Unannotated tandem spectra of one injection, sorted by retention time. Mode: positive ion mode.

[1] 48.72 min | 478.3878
94.0420 Th, 3983
97.0645 Th, 4694
99.0437 Th, 4839
100.1121 Th, 9999
109.1011 Th, 6410
113.0592 Th, 5654
149.0235 Th, 9153
184.0726 Th, 7076
443.1282 Th, 3993

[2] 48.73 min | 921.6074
219.1739 Th, 2345
311.2366 Th, 425
338.2476 Th, 688
467.2646 Th, 8066
485.2753 Th, 854
685.4316 Th, 961
703.4417 Th, 2408
921.6085 Th, 9999

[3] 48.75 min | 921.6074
338.2489 Th, 572
467.2990 Th, 9999
685.4866 Th, 2051
703.4838 Th, 1633
865.6177 Th, 440
903.6786 Th, 804

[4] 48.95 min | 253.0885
165.1545 Th, 555
169.0912 Th, 1328
193.0424 Th, 1994
195.0060 Th, 7236
197.1239 Th, 794
210.2519 Th, 502
210.9893 Th, 8217
217.2460 Th, 1561
225.2497 Th, 570
235.1607 Th, 9999

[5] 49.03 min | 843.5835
198.9602 Th, 1189
221.0601 Th, 809
349.2662 Th, 609
362.2322 Th, 949
483.4054 Th, 718
513.4514 Th, 682
517.3788 Th, 861
518.3893 Th, 1079
519.5053 Th, 1522
523.6961 Th, 591
533.5426 Th, 678
559.3134 Th, 952
565.6489 Th, 519
583.5270 Th, 6352
599.6194 Th, 647
648.8117 Th, 631
653.6113 Th, 572
656.7087 Th, 977
657.7688 Th, 1377
658.5372 Th, 9999
699.7288 Th, 958
702.5822 Th, 538
704.4200 Th, 578
713.6005 Th, 525
727.6736 Th, 811
729.6390 Th, 543
755.5710 Th, 630
756.6765 Th, 1223
757.6183 Th, 532
758.6758 Th, 3015
783.6421 Th, 2954
784.6541 Th, 2182
785.6472 Th, 2191
798.5995 Th, 894
825.6378 Th, 5903
826.6428 Th, 868

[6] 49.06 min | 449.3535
85.1037 Th, 2379
100.0757 Th, 1637
141.0843 Th, 7651
142.0779 Th, 6371
143.0974 Th, 1686
148.9812 Th, 427
289.1728 Th, 4248
290.1272 Th, 7817
291.1012 Th, 9999
307.1761 Th, 713
308.1463 Th, 3159
309.2194 Th, 3564
386.3653 Th, 521
389.3181 Th, 659
391.1108 Th, 608
393.1556 Th, 527
404.2284 Th, 1163
413.2661 Th, 454
431.3772 Th, 3274
432.4135 Th, 544
433.0864 Th, 1296

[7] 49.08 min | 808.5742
183.9570 Th, 9999
184.9424 Th, 2357
186.0166 Th, 715
623.4998 Th, 1710
749.5909 Th, 507

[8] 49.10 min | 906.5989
267.0033 Th, 1398
286.9488 Th, 1175
295.1466 Th, 1097
341.0406 Th, 2242
342.0132 Th, 1301
355.0301 Th, 6049
356.1760 Th, 1185
429.0765 Th, 9999
430.0568 Th, 1608
503.1147 Th, 1582
591.5118 Th, 1110
601.5791 Th, 2241
603.5443 Th, 937
627.5857 Th, 2654
630.3063 Th, 1138
646.5841 Th, 2137
647.7051 Th, 1772
651.9735 Th, 901
721.6254 Th, 1155
754.8119 Th, 898
782.7996 Th, 1246
807.8708 Th, 886
815.8785 Th, 859
818.8357 Th, 2087
819.5408 Th, 7753
820.7219 Th, 2959
821.6877 Th, 2290
843.8739 Th, 1639
844.7191 Th, 1098
846.6573 Th, 2265
848.5585 Th, 1263
861.6305 Th, 3479
863.2584 Th, 847
874.7357 Th, 2724
888.5382 Th, 3928
889.6277 Th, 6044

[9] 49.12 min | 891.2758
233.1999 Th, 1006
252.7238 Th, 1026
469.5167 Th, 1022
503.4013 Th, 1008
521.4760 Th, 1675
561.5247 Th, 937
585.8824 Th, 757
603.4958 Th, 1439
606.6952 Th, 1024
607.3530 Th, 2817
628.8370 Th, 2395
633.0685 Th, 2080
637.3760 Th, 871
645.4475 Th, 1061
705.6926 Th, 2976
706.5516 Th, 1396
728.5939 Th, 2302
729.5386 Th, 1360
747.8020 Th, 1704
763.0698 Th, 3130
791.7720 Th, 1279
792.8263 Th, 1409
803.8005 Th, 1725
804.6844 Th, 2380
805.7472 Th, 1723
806.6637 Th, 2937
816.7976 Th, 931
827.3914 Th, 1788
830.6611 Th, 4023
831.6411 Th, 5976
832.6027 Th, 1592
842.8535 Th, 1494
845.7863 Th, 1981
855.8251 Th, 1880
861.1282 Th, 3032
873.6752 Th, 9999

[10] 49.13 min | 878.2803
223.1380 Th, 473
266.9884 Th, 1090
281.0526 Th, 2273
341.0847 Th, 839
355.0764 Th, 9999
371.1095 Th, 2717
429.1941 Th, 2756
445.1831 Th, 2964
503.2101 Th, 3476
519.1578 Th, 1177
576.9695 Th, 1312
791.6180 Th, 954
815.1642 Th, 5649

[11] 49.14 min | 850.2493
221.8935 Th, 606
266.9785 Th, 444
281.0474 Th, 1153
297.0955 Th, 480
340.9562 Th, 584
355.0294 Th, 5590
371.0615 Th, 1968
429.0713 Th, 1953
445.0802 Th, 1986
503.0559 Th, 1963
519.1163 Th, 715
577.2253 Th, 919
650.6845 Th, 446
813.6710 Th, 519
815.1224 Th, 9999

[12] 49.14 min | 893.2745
214.1679 Th, 3259
255.1376 Th, 1708
270.1785 Th, 1833
282.9320 Th, 2372
313.3425 Th, 1893
363.4020 Th, 1678
381.3799 Th, 2031
463.3764 Th, 1803
521.3757 Th, 2168
563.3539 Th, 1841
603.6738 Th, 1922
605.5430 Th, 6987
611.7357 Th, 1716
630.6082 Th, 1817
633.5216 Th, 1859
648.8669 Th, 2500
667.8732 Th, 3913
689.0974 Th, 2461
732.5348 Th, 2044
733.9402 Th, 2839
752.6104 Th, 3408
794.8596 Th, 2370
795.6614 Th, 1864
801.5924 Th, 4494
805.7542 Th, 3191
807.6669 Th, 2619
829.8394 Th, 4270
833.7810 Th, 8207
835.8444 Th, 2705
837.4541 Th, 1874
844.3820 Th, 2512
856.6145 Th, 2812
858.4390 Th, 2004
874.6113 Th, 9999
875.6819 Th, 6938
876.8895 Th, 2920

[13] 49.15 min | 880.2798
223.1624 Th, 536
267.1189 Th, 532
281.0612 Th, 3239
282.0617 Th, 1620
283.0572 Th, 2309
299.1962 Th, 731
341.1078 Th, 1291
343.1639 Th, 837
355.0505 Th, 8075
356.1005 Th, 4575
357.0814 Th, 7465
371.1741 Th, 3137
372.0764 Th, 1412
373.1243 Th, 2341
429.0419 Th, 2519
430.1067 Th, 1579
431.0715 Th, 1732
445.1945 Th, 1604
446.2109 Th, 2546
447.1436 Th, 2658
503.1233 Th, 1290
504.0694 Th, 1896
505.1684 Th, 2873
521.3000 Th, 751
577.2850 Th, 1025
578.3000 Th, 771
579.1726 Th, 1000
595.2083 Th, 976
792.5327 Th, 884
793.5986 Th, 5185
815.8049 Th, 803
816.6281 Th, 2442
817.2891 Th, 9999
821.6621 Th, 685
861.6619 Th, 581
862.8055 Th, 695

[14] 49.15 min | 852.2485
281.0497 Th, 570
355.0925 Th, 2541
356.0337 Th, 1334
357.0659 Th, 1882
371.1308 Th, 851
372.1614 Th, 619
373.0836 Th, 622
429.1285 Th, 411
430.1709 Th, 413
431.0691 Th, 665
445.1467 Th, 718
447.1664 Th, 674
505.1223 Th, 940
578.2354 Th, 559
579.1519 Th, 598
793.6460 Th, 924
815.7894 Th, 465
817.1234 Th, 9999

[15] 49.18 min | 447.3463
85.0912 Th, 1382
99.0785 Th, 1461
141.0697 Th, 6064
148.9682 Th, 478
289.0508 Th, 9999
307.1067 Th, 2795
431.1314 Th, 467

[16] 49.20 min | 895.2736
430.1812 Th, 1789
436.4991 Th, 1794
554.3745 Th, 2019
575.4645 Th, 1900
587.7954 Th, 2566
592.3043 Th, 2707
593.6925 Th, 4328
597.3779 Th, 1755
606.3777 Th, 2295
620.5114 Th, 3027
635.4264 Th, 4919
639.2457 Th, 2010
644.5703 Th, 2108
651.6609 Th, 2724
652.5381 Th, 2505
653.7701 Th, 2212
663.6069 Th, 3581
687.6765 Th, 1971
705.5968 Th, 1944
709.4894 Th, 4799
710.8845 Th, 2168
725.7006 Th, 3008
756.7515 Th, 2009
777.7836 Th, 1752
789.5918 Th, 2614
796.8688 Th, 1710
797.6179 Th, 3127
810.7787 Th, 3903
818.6248 Th, 1832
835.6698 Th, 9999
836.8146 Th, 1723
837.6588 Th, 4182
850.6450 Th, 1654
876.7334 Th, 5883
877.5546 Th, 7558
878.4966 Th, 1604

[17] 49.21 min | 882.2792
281.1005 Th, 1920
282.0196 Th, 1209
283.0855 Th, 2070
284.0428 Th, 788
343.0056 Th, 1267
355.0871 Th, 3432
356.0299 Th, 4255
357.0902 Th, 8051
358.0581 Th, 2715
359.1146 Th, 2231
371.0726 Th, 1348
372.0621 Th, 1257
373.1190 Th, 3003
374.1961 Th, 1016
375.1382 Th, 954
429.1465 Th, 1248
430.1440 Th, 789
431.0569 Th, 2256
432.1215 Th, 1042
433.1425 Th, 1211
446.1156 Th, 690
447.1923 Th, 1620
448.1329 Th, 2075
449.2734 Th, 702
504.0705 Th, 999
505.1338 Th, 3139
506.1600 Th, 627
507.1178 Th, 1078
521.2506 Th, 710
581.2145 Th, 922
780.7937 Th, 638
794.5629 Th, 2903
795.5637 Th, 4487
817.7031 Th, 873
819.1300 Th, 9999
836.7815 Th, 630

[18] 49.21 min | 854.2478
355.1718 Th, 1124
356.0700 Th, 847
357.0685 Th, 2290
358.0508 Th, 1236
359.1188 Th, 732
373.1188 Th, 1003
447.1875 Th, 577
448.2069 Th, 550
449.1152 Th, 450
505.1995 Th, 574
506.3103 Th, 420
507.1489 Th, 664
579.1305 Th, 417
581.1613 Th, 449
794.6826 Th, 1294
818.1558 Th, 1361
819.1914 Th, 9999

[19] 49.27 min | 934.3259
283.0686 Th, 560
286.9846 Th, 9999
287.9994 Th, 856
486.2652 Th, 712
576.5934 Th, 682
591.5256 Th, 762
602.3810 Th, 560
604.6001 Th, 703
628.9060 Th, 1100
629.5963 Th, 8554
650.3574 Th, 954
674.2950 Th, 3393
675.0353 Th, 853
725.9309 Th, 736
731.5403 Th, 785
752.6344 Th, 1799
772.7164 Th, 1160
773.6742 Th, 566
787.6118 Th, 731
789.3271 Th, 988
794.4510 Th, 751
815.7336 Th, 554
828.8461 Th, 2164
847.4449 Th, 1081
850.1985 Th, 545
855.7896 Th, 606
858.7377 Th, 712
872.5432 Th, 1070
874.8477 Th, 1439
876.5507 Th, 2232
890.5386 Th, 561
898.3047 Th, 810
900.6993 Th, 995
915.7267 Th, 1849
916.6052 Th, 3986
918.2111 Th, 667

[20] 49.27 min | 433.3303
98.9841 Th, 9999
149.0231 Th, 3059
208.9526 Th, 1012
210.9496 Th, 1220

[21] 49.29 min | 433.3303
85.1218 Th, 3125
127.0774 Th, 5737
141.0865 Th, 7065
149.0302 Th, 1731
208.9693 Th, 526
210.9583 Th, 727
275.1694 Th, 9149
289.0832 Th, 9999
293.1548 Th, 2595
307.1600 Th, 2436
318.9724 Th, 770
320.9329 Th, 4582
322.9045 Th, 3650
323.8622 Th, 416
345.1110 Th, 1003
370.3298 Th, 407
373.3028 Th, 405
375.3452 Th, 435
397.4731 Th, 505
415.3326 Th, 2710
416.3664 Th, 840

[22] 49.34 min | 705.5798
184.0731 Th, 9999
185.0767 Th, 2590
186.0775 Th, 1072

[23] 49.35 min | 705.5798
184.0146 Th, 9999
185.0108 Th, 3032
186.0152 Th, 1191
687.5931 Th, 1666

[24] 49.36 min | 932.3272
95.0513 Th, 402
111.0328 Th, 462
149.8634 Th, 405
155.8875 Th, 427
172.8864 Th, 409
286.9901 Th, 9999
287.9932 Th, 1428
305.0042 Th, 456
339.1078 Th, 542
364.2521 Th, 479
388.7462 Th, 486
442.9758 Th, 435
445.4227 Th, 468
468.9044 Th, 542
568.8223 Th, 467
749.3364 Th, 501
895.9935 Th, 469
906.5634 Th, 451

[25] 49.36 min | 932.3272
269.1527 Th, 407
286.9736 Th, 9999
288.0233 Th, 2546
348.1197 Th, 1105
349.1446 Th, 560
362.3266 Th, 497
422.2483 Th, 551
529.2805 Th, 431
573.4395 Th, 410
611.8260 Th, 434
617.5285 Th, 797
627.5149 Th, 6801
628.2200 Th, 779
647.3065 Th, 1097
653.6544 Th, 715
668.5942 Th, 723
672.1081 Th, 814
675.6172 Th, 472
725.6780 Th, 796
747.8052 Th, 649
827.9955 Th, 404
830.3815 Th, 515
844.5599 Th, 574
845.6248 Th, 473
847.5966 Th, 1000
869.7484 Th, 858
871.7847 Th, 752
874.6689 Th, 1697
914.0302 Th, 3862
914.8258 Th, 2561

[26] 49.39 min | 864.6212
184.0534 Th, 3059
238.0534 Th, 1460
355.2135 Th, 1099
402.4525 Th, 533
416.2421 Th, 518
560.4003 Th, 1218
575.6691 Th, 532
580.2971 Th, 1373
591.5548 Th, 1148
603.7451 Th, 540
623.5464 Th, 593
624.4017 Th, 683
665.6638 Th, 2058
679.6536 Th, 7958
681.5482 Th, 918
723.7057 Th, 678
725.7550 Th, 870
726.7365 Th, 615
763.5356 Th, 3100
765.7311 Th, 526
772.6827 Th, 782
776.7079 Th, 533
777.6353 Th, 1277
779.6223 Th, 6635
782.7417 Th, 742
783.8704 Th, 1636
801.9171 Th, 2261
804.7487 Th, 1576
805.7324 Th, 2485
806.7368 Th, 4799
808.7261 Th, 641
820.3862 Th, 850
828.8153 Th, 832
832.8872 Th, 565
846.7026 Th, 9999
847.7429 Th, 2270

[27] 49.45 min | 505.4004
183.9818 Th, 619
185.1183 Th, 530
203.1473 Th, 469
223.0717 Th, 414
248.1994 Th, 407
249.2964 Th, 524
279.2534 Th, 469
281.0857 Th, 2876
282.0864 Th, 1632
283.0754 Th, 3542
299.0391 Th, 518
312.2810 Th, 442
333.0865 Th, 478
336.0724 Th, 456
351.2135 Th, 540
414.9086 Th, 532
417.1118 Th, 1656
418.0730 Th, 414
427.3153 Th, 428
429.2300 Th, 790
432.2489 Th, 657
445.3354 Th, 1432
446.3655 Th, 744
447.2814 Th, 1044
457.3149 Th, 554
460.1183 Th, 3879
461.3809 Th, 646
469.4962 Th, 1769
470.4936 Th, 717
477.4576 Th, 474
486.5255 Th, 992
487.3902 Th, 9999
488.5414 Th, 2412
489.4247 Th, 760

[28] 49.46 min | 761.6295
183.9793 Th, 9999
184.9906 Th, 1348
281.0534 Th, 638
505.3479 Th, 813
506.2270 Th, 500
523.3662 Th, 567
576.6118 Th, 469
590.7126 Th, 434
620.5444 Th, 2539
701.6072 Th, 817
702.6058 Th, 947
718.5909 Th, 1711
725.7631 Th, 810
743.5667 Th, 2499
744.5337 Th, 889

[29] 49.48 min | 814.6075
183.9878 Th, 989
206.9321 Th, 430
544.3390 Th, 829
627.6074 Th, 516
628.5933 Th, 788
629.5712 Th, 9999
673.5302 Th, 2273
755.5369 Th, 501
756.5831 Th, 1504
796.6580 Th, 1256

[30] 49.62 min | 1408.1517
703.6985 Th, 5761
704.6437 Th, 9999
705.6304 Th, 5019
718.9293 Th, 408
886.6895 Th, 2751
887.7170 Th, 6655
888.7050 Th, 4357

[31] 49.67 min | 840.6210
183.9903 Th, 1478
655.6104 Th, 9999
781.6254 Th, 542
782.6011 Th, 3005
822.6924 Th, 716
840.6328 Th, 688

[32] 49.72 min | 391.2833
113.0870 Th, 3469
148.9935 Th, 9745
167.0004 Th, 1980
261.0157 Th, 2119
279.1295 Th, 9999
373.3330 Th, 1024

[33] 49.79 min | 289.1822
106.1035 Th, 3027
115.1008 Th, 733
123.0948 Th, 1000
139.0823 Th, 477
152.9756 Th, 549
172.1608 Th, 466
177.0435 Th, 1130
179.0627 Th, 452
187.0585 Th, 1279
193.2341 Th, 508
195.1756 Th, 457
201.1737 Th, 505
225.0202 Th, 839
228.2327 Th, 2125
229.1550 Th, 2325
230.2456 Th, 409
236.2509 Th, 670
244.1886 Th, 1841
245.2180 Th, 1404
247.2620 Th, 1712
248.1900 Th, 626
253.2952 Th, 2369
254.2392 Th, 865
261.1519 Th, 493
270.1967 Th, 851
271.2242 Th, 9999
272.2061 Th, 2064
273.1937 Th, 476

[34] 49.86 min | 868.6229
258.0894 Th, 4509
521.3233 Th, 674
542.4972 Th, 1053
553.5154 Th, 759
584.2997 Th, 942
593.4460 Th, 1089
611.5856 Th, 3510
627.6554 Th, 1398
628.6217 Th, 1070
638.5581 Th, 606
653.8010 Th, 680
683.7246 Th, 9999
685.6066 Th, 881
695.5756 Th, 785
705.7950 Th, 674
725.7443 Th, 7577
726.8890 Th, 2905
727.7490 Th, 1293
728.9442 Th, 1237
756.8359 Th, 690
767.6085 Th, 2228
770.1123 Th, 605
774.7461 Th, 781
778.7882 Th, 618
781.5337 Th, 3042
783.7533 Th, 1305
787.5920 Th, 986
797.8907 Th, 594
805.7563 Th, 1550
808.6624 Th, 1094
809.6958 Th, 3208
810.6661 Th, 3823
824.7241 Th, 1361
836.7206 Th, 1667
850.7532 Th, 6093
851.8488 Th, 1369

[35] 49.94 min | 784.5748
184.0344 Th, 9999
185.0196 Th, 2306
186.0830 Th, 1355
599.5538 Th, 2026
643.6588 Th, 1062
725.5763 Th, 787
726.6469 Th, 5185
741.5768 Th, 563
766.6124 Th, 952
767.6007 Th, 425

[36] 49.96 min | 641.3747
194.9204 Th, 9999
255.2783 Th, 485
269.2851 Th, 998
283.2584 Th, 1247
308.8526 Th, 630
311.2709 Th, 578
355.2570 Th, 9140
356.1347 Th, 445
379.2414 Th, 424
393.2709 Th, 479
456.4977 Th, 501
469.3522 Th, 649
496.4993 Th, 405
542.5209 Th, 416
560.5029 Th, 953
577.7384 Th, 1780
578.6904 Th, 1317
581.4617 Th, 1825
582.3568 Th, 1183
583.4577 Th, 1742
595.5045 Th, 460
596.5262 Th, 1214
609.8300 Th, 657
622.8938 Th, 1972
623.6064 Th, 2553
624.5101 Th, 1187

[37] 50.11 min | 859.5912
100.1125 Th, 1462
120.9659 Th, 2003
184.0728 Th, 4848
185.0766 Th, 1401
186.0751 Th, 543
207.9976 Th, 9999
208.9986 Th, 518
222.0135 Th, 1323
233.0686 Th, 1301
283.0186 Th, 1598
294.3206 Th, 451
317.1739 Th, 437
340.7437 Th, 430
488.2572 Th, 488
494.5817 Th, 533
509.5307 Th, 433
652.5408 Th, 1523
674.5193 Th, 3960
701.6136 Th, 428
757.0970 Th, 412
772.4894 Th, 1996
828.2133 Th, 441

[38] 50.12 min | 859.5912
208.0329 Th, 2038
219.2331 Th, 2834
221.8701 Th, 549
282.9872 Th, 872
469.4311 Th, 1404
501.4530 Th, 485
561.5453 Th, 2512
593.3199 Th, 446
599.4715 Th, 672
603.4838 Th, 507
652.5797 Th, 2394
673.7933 Th, 525
674.5598 Th, 9340
725.6025 Th, 1039
727.8008 Th, 500
745.8555 Th, 527
757.5908 Th, 680
758.6041 Th, 592
761.5830 Th, 1049
771.6143 Th, 459
772.6143 Th, 6689
778.6091 Th, 534
784.0505 Th, 1305
784.7723 Th, 1004
796.5734 Th, 790
797.7823 Th, 458
798.9652 Th, 798
799.6421 Th, 872
800.6016 Th, 868
801.4429 Th, 533
810.5051 Th, 9999
823.6394 Th, 952
827.6599 Th, 2583
841.0641 Th, 787
841.7001 Th, 5400
842.5519 Th, 1086

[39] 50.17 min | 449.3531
99.0719 Th, 2312
141.0557 Th, 7519
142.0906 Th, 6391
143.1718 Th, 1406
289.0906 Th, 3091
290.1539 Th, 9999
291.1413 Th, 9184
307.2238 Th, 674
308.1931 Th, 2954
309.2001 Th, 2881
389.2910 Th, 759
391.2794 Th, 569
403.2296 Th, 710
404.3376 Th, 1465
431.3917 Th, 4519
432.3041 Th, 619
433.1736 Th, 1417

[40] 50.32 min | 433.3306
98.9842 Th, 9999
149.0232 Th, 4943
208.9529 Th, 1485
210.9498 Th, 1600

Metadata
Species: Mus musculus
Instrument: LTQ Orbitrap Velos Pro
Method: lipidomics LC-MS/MS positive mode, LTQ Orbitrap Velos Pro
Time: 1 days
Material: lung
Dataset: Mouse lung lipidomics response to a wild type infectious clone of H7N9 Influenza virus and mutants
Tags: omics, lipidomics, H7N9
